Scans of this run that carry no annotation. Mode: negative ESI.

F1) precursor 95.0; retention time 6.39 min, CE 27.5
strong (>30%): 94.8
weak (<5%): 64.9

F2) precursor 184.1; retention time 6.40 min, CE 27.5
strong (>30%): 139.1 165.1 89.1
medium (5-30%): 166.0 140.9 56.8 184.1 97.2 167.1 140.0

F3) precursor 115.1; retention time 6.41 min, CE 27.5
strong (>30%): 115.0
weak (<5%): 71.0 97.0

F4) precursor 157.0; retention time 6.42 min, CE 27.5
strong (>30%): 157.1
medium (5-30%): 113.0 139.0
weak (<5%): 128.9 112.3

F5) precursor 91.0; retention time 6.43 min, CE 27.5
strong (>30%): 91.0
medium (5-30%): 71.0
weak (<5%): 59.0 88.9

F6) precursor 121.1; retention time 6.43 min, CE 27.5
strong (>30%): 120.9
medium (5-30%): 76.9
weak (<5%): 100.9 92.9

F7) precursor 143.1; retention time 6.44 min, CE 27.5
strong (>30%): 143.0
medium (5-30%): 99.0
weak (<5%): 125.0 99.9 96.9 73.1 85.0 112.0 111.1 81.1

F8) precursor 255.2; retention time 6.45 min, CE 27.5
strong (>30%): 236.9
medium (5-30%): 236.1 245.9 246.9
weak (<5%): 237.9 244.9 255.5

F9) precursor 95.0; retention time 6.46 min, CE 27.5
strong (>30%): 94.9

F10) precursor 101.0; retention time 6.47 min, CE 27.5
strong (>30%): 100.9
weak (<5%): 57.0

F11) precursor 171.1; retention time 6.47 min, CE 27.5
strong (>30%): 171.1 127.0
medium (5-30%): 153.0 126.0
weak (<5%): 113.0 127.9 125.0 97.0 109.1 151.5

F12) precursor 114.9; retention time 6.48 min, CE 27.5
strong (>30%): 115.0
weak (<5%): 71.0 97.0

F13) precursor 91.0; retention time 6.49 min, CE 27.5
strong (>30%): 90.9
medium (5-30%): 71.1
weak (<5%): 58.9 89.0 74.9

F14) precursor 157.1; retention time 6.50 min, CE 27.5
strong (>30%): 157.1
medium (5-30%): 139.0
weak (<5%): 113.1 111.0 137.9

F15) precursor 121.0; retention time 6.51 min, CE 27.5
strong (>30%): 121.0
weak (<5%): 76.9

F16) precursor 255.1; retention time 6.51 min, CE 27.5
strong (>30%): 236.9
medium (5-30%): 255.1 236.0 238.0
weak (<5%): 211.2 245.7 246.7

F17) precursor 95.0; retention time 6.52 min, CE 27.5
strong (>30%): 94.9
medium (5-30%): 94.1

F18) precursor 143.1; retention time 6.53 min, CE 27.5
strong (>30%): 143.0
medium (5-30%): 125.0 99.0
weak (<5%): 114.0 120.0 97.9

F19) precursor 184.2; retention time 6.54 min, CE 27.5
strong (>30%): 139.0 165.0 141.0
medium (5-30%): 89.0 124.9 109.1 167.1 101.1 184.5 113.6

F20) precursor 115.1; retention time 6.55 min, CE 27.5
strong (>30%): 115.0
weak (<5%): 70.9 97.0

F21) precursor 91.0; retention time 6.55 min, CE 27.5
strong (>30%): 90.9
weak (<5%): 70.8 59.0 89.0

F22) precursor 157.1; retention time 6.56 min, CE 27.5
strong (>30%): 157.0
medium (5-30%): 139.0 112.9
weak (<5%): 111.0 128.8 97.0

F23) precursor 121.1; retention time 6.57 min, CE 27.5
strong (>30%): 120.9
weak (<5%): 76.9 93.0

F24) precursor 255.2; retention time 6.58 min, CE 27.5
strong (>30%): 236.9
medium (5-30%): 254.9 238.0 246.9
weak (<5%): 211.1 245.6 239.0

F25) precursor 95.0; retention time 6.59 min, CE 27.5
strong (>30%): 94.9
weak (<5%): 94.0

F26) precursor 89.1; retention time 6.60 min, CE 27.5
strong (>30%): 88.9
weak (<5%): 58.9 71.0

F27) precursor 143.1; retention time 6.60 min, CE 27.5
strong (>30%): 143.0
medium (5-30%): 99.0
weak (<5%): 125.0 114.9 98.0 124.0 114.1 97.1 87.0

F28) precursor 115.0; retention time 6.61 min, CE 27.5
strong (>30%): 115.0
weak (<5%): 70.9 97.0 59.1

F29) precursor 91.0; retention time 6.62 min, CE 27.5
strong (>30%): 91.1
medium (5-30%): 70.9
weak (<5%): 59.0 88.9

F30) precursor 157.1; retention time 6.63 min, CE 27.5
strong (>30%): 157.0
medium (5-30%): 113.0 139.1
weak (<5%): 129.0 100.9 125.0 114.1

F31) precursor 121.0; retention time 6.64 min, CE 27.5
strong (>30%): 121.0
weak (<5%): 77.0 101.0 93.0

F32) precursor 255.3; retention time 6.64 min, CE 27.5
strong (>30%): 237.0
medium (5-30%): 255.1 238.0 247.1
weak (<5%): 210.8 246.1 211.4 235.8

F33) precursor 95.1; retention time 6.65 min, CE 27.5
strong (>30%): 94.9

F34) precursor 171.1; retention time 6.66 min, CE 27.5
strong (>30%): 171.1 127.1
medium (5-30%): 153.0 126.2 142.8
weak (<5%): 125.0 153.9 111.0 128.2 69.1

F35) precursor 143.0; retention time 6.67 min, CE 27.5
strong (>30%): 143.0
medium (5-30%): 125.0
weak (<5%): 98.9 98.2 99.8 97.1 113.1

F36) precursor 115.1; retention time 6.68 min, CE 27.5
strong (>30%): 114.9
weak (<5%): 70.9 97.0

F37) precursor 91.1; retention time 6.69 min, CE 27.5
strong (>30%): 90.9
medium (5-30%): 70.9 59.0
weak (<5%): 89.0

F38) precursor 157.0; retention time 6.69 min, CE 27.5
strong (>30%): 157.1
medium (5-30%): 113.1
weak (<5%): 139.1 112.0 137.9 101.0 114.1 97.0 129.0 111.1

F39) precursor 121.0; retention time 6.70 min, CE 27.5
strong (>30%): 120.8
weak (<5%): 77.0 92.9

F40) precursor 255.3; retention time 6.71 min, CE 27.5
strong (>30%): 237.0 255.0
medium (5-30%): 247.0 238.0 233.1 211.0 236.0
weak (<5%): 169.0 246.2 199.1

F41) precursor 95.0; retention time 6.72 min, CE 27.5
strong (>30%): 94.9

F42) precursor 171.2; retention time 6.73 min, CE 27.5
strong (>30%): 171.1
medium (5-30%): 127.0 153.1 125.2
weak (<5%): 152.1 108.9 128.2 139.1 112.8 126.2

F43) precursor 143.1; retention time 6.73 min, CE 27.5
strong (>30%): 143.0
weak (<5%): 124.9 99.4 98.6 97.1 115.1 87.0 112.9

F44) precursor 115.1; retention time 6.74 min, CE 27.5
strong (>30%): 115.0
weak (<5%): 96.8 70.9

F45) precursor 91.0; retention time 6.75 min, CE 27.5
strong (>30%): 91.0
medium (5-30%): 70.9
weak (<5%): 58.9 88.8

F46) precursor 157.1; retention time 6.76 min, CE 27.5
strong (>30%): 156.9
medium (5-30%): 113.1
weak (<5%): 139.0 101.0 112.4 127.9 139.9 129.1 97.0

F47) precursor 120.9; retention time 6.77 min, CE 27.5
strong (>30%): 121.0
weak (<5%): 77.0

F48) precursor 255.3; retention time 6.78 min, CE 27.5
strong (>30%): 236.9 236.2 254.9
medium (5-30%): 238.1 246.1 211.0 246.9 192.5
weak (<5%): 199.0 121.1

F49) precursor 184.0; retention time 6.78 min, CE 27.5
strong (>30%): 165.0 139.0 89.0 109.0
medium (5-30%): 155.1 101.0 166.0 113.1 181.1 97.1

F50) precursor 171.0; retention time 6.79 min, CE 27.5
strong (>30%): 171.1
medium (5-30%): 127.0 153.1
weak (<5%): 125.1 109.0 87.1 113.0 126.0 139.0 154.2

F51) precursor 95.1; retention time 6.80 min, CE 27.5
strong (>30%): 95.0
medium (5-30%): 94.0

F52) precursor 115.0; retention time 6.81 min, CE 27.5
strong (>30%): 114.9
weak (<5%): 97.0 86.9

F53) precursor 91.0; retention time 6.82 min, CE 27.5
strong (>30%): 91.0
medium (5-30%): 71.0
weak (<5%): 89.0 59.0

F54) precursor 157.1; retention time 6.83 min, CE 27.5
strong (>30%): 157.0
medium (5-30%): 139.0
weak (<5%): 113.1 112.4 100.9 128.1 102.1

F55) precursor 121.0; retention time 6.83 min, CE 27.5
strong (>30%): 120.9
weak (<5%): 77.1 78.0

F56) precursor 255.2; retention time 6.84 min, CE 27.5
strong (>30%): 237.0
medium (5-30%): 236.4 255.1 245.7 211.1 247.3
weak (<5%): 198.5 195.1 238.0 246.4

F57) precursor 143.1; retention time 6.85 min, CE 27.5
strong (>30%): 143.1
medium (5-30%): 124.9
weak (<5%): 99.1 113.1 81.1 86.9 97.1 100.0

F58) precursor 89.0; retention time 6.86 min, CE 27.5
strong (>30%): 88.9
weak (<5%): 70.9

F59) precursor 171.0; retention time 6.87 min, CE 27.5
strong (>30%): 171.0
medium (5-30%): 126.9 153.1 154.1 125.1
weak (<5%): 152.1 125.9 98.8 141.1 128.2

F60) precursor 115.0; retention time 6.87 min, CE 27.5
strong (>30%): 115.0
weak (<5%): 71.1

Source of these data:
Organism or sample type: Rattus norvegicus
MS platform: Thermo Q Exactive Orbitrap
Preparation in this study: Brain hemisphere flash frozen in liquid nitrogen; reversed phase ACE Excel 2 C18-PFP column (100 x 2.1 mm, 2 um); Thermo Q Exactive Orbitrap, positive and negative modes.
Method: negative mode, reversed phase C18-PFP
Material: brain tissue
This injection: chromatography: Reversed phase; ACE Excel 2 C18-PFP (100 x 2.1mm, 2um)
Project: Cocaine administration and withdrawal
